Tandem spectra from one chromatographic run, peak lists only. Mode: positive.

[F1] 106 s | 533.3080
(288.9095 118)
(300.9102 64)
(304.9048 129)
(317.9134 78)
(322.9156 117)
(347.9230 256)
(415.8574 152)
(431.8542 61)
(433.8685 41)
(473.8734 42)
(474.8718 999)
(492.8828 225)

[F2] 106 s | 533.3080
(122.9933 98)
(271.0906 107)
(329.1444 149)
(343.3106 103)
(345.1103 158)
(360.3263 127)
(403.2406 341)
(415.9418 238)
(435.2248 199)
(445.2272 160)
(459.3360 159)
(471.4488 120)
(473.2060 209)
(473.9164 357)
(475.1010 615)
(489.4122 191)
(497.4008 145)
(498.3195 276)
(515.3341 999)
(516.3214 736)
(521.8115 174)
(524.9534 722)

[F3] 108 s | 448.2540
(97.0143 113)
(99.0779 177)
(109.0349 118)
(111.0257 90)
(113.0425 113)
(115.1155 118)
(123.1287 146)
(125.1375 60)
(137.0036 67)
(141.0575 75)
(157.0808 124)
(165.1176 54)
(169.0189 245)
(187.1066 95)
(204.1049 121)
(229.1955 55)
(318.2703 334)
(371.2514 145)
(403.2570 54)
(413.1648 302)
(430.3248 309)
(431.1930 999)

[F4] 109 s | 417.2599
(97.0532 55)
(99.1040 115)
(111.1007 42)
(113.1498 73)
(123.1633 86)
(125.0904 43)
(139.0839 31)
(141.1649 37)
(157.0824 91)
(181.1014 33)
(211.0238 31)
(288.1760 62)
(341.1875 117)
(343.0758 45)
(355.2686 59)
(358.2542 33)
(365.2323 33)
(367.2936 52)
(373.3109 67)
(383.2553 167)
(400.3224 142)
(401.1924 999)

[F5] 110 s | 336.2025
(97.0999 119)
(109.1403 42)
(111.1263 75)
(113.0989 49)
(115.0407 102)
(123.1402 87)
(131.0292 75)
(157.1574 45)
(186.1529 64)
(206.1711 45)
(222.1165 89)
(248.2478 78)
(276.2750 140)
(278.1321 87)
(285.2080 128)
(290.1142 82)
(291.2180 46)
(292.3421 44)
(293.7505 55)
(301.2631 84)
(318.2283 999)
(319.2151 566)

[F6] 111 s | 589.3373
(269.1068 86)
(271.0695 71)
(286.1852 87)
(327.2214 96)
(359.1583 76)
(385.2593 76)
(415.0940 88)
(443.1310 128)
(457.5023 80)
(459.2198 366)
(491.0782 165)
(501.3183 219)
(513.3683 89)
(514.4371 65)
(529.1389 253)
(531.2468 188)
(543.2648 96)
(545.3155 103)
(554.3384 283)
(571.2311 635)
(572.2162 326)
(589.3458 999)

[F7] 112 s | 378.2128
(97.0574 400)
(99.0345 380)
(111.1525 183)
(113.0795 203)
(115.0384 234)
(123.0450 251)
(131.0892 77)
(137.1784 105)
(141.0181 170)
(142.1730 145)
(155.1363 78)
(157.1144 360)
(159.2049 146)
(210.9577 81)
(231.1736 70)
(248.1574 246)
(318.1460 108)
(342.2591 78)
(343.2379 168)
(360.1956 538)
(361.2372 641)
(378.2146 999)

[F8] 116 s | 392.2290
(97.0647 173)
(99.0750 194)
(101.0289 78)
(111.1429 85)
(113.0500 222)
(115.1362 168)
(123.0607 83)
(125.1425 68)
(127.0739 107)
(131.0692 70)
(157.0597 264)
(171.1031 83)
(262.2092 81)
(315.1829 74)
(329.1470 114)
(332.2603 76)
(341.3055 92)
(346.1765 76)
(356.1906 92)
(357.2440 259)
(374.2505 574)
(375.1743 999)

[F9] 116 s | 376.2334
(97.1214 102)
(99.0485 376)
(109.0159 50)
(111.1351 79)
(113.0876 78)
(115.1086 43)
(141.1582 49)
(155.0555 43)
(157.0700 484)
(169.1328 69)
(171.1401 33)
(215.1730 39)
(289.2791 34)
(299.1494 73)
(301.1833 56)
(313.2165 70)
(316.1161 43)
(331.0395 60)
(340.2869 38)
(341.2678 339)
(358.3881 220)
(359.2008 999)

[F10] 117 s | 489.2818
(123.1240 41)
(255.2182 34)
(271.2032 42)
(283.2663 49)
(359.2480 95)
(369.3078 58)
(389.2196 48)
(391.1401 44)
(401.3482 50)
(415.3073 33)
(426.3025 37)
(427.3368 40)
(429.3593 67)
(431.3797 77)
(445.2713 35)
(453.4200 57)
(454.3456 89)
(455.3286 33)
(471.1963 534)
(472.3330 341)
(480.9588 476)
(489.2886 999)

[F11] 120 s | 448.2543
(97.0903 98)
(99.0859 140)
(101.1159 66)
(109.1174 118)
(111.0227 118)
(113.0403 121)
(115.0713 167)
(123.0664 96)
(141.0929 141)
(157.1067 136)
(169.1245 227)
(171.0241 63)
(204.1573 89)
(243.0607 76)
(301.2157 63)
(318.1106 331)
(371.1788 82)
(381.3322 88)
(385.3446 70)
(413.2511 254)
(430.2738 225)
(431.1953 999)

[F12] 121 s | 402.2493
(122.9378 68)
(255.1899 103)
(271.1320 102)
(273.1736 83)
(283.2676 131)
(305.0915 176)
(313.2627 72)
(315.2937 64)
(326.1598 106)
(329.2255 173)
(343.2774 147)
(345.2181 175)
(347.0060 92)
(357.3006 87)
(358.2679 100)
(359.2330 65)
(361.2367 79)
(367.2969 122)
(368.3195 164)
(375.3714 71)
(385.2484 999)
(386.2760 693)

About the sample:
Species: Homo sapiens
MS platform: LTQ Velos ETD
This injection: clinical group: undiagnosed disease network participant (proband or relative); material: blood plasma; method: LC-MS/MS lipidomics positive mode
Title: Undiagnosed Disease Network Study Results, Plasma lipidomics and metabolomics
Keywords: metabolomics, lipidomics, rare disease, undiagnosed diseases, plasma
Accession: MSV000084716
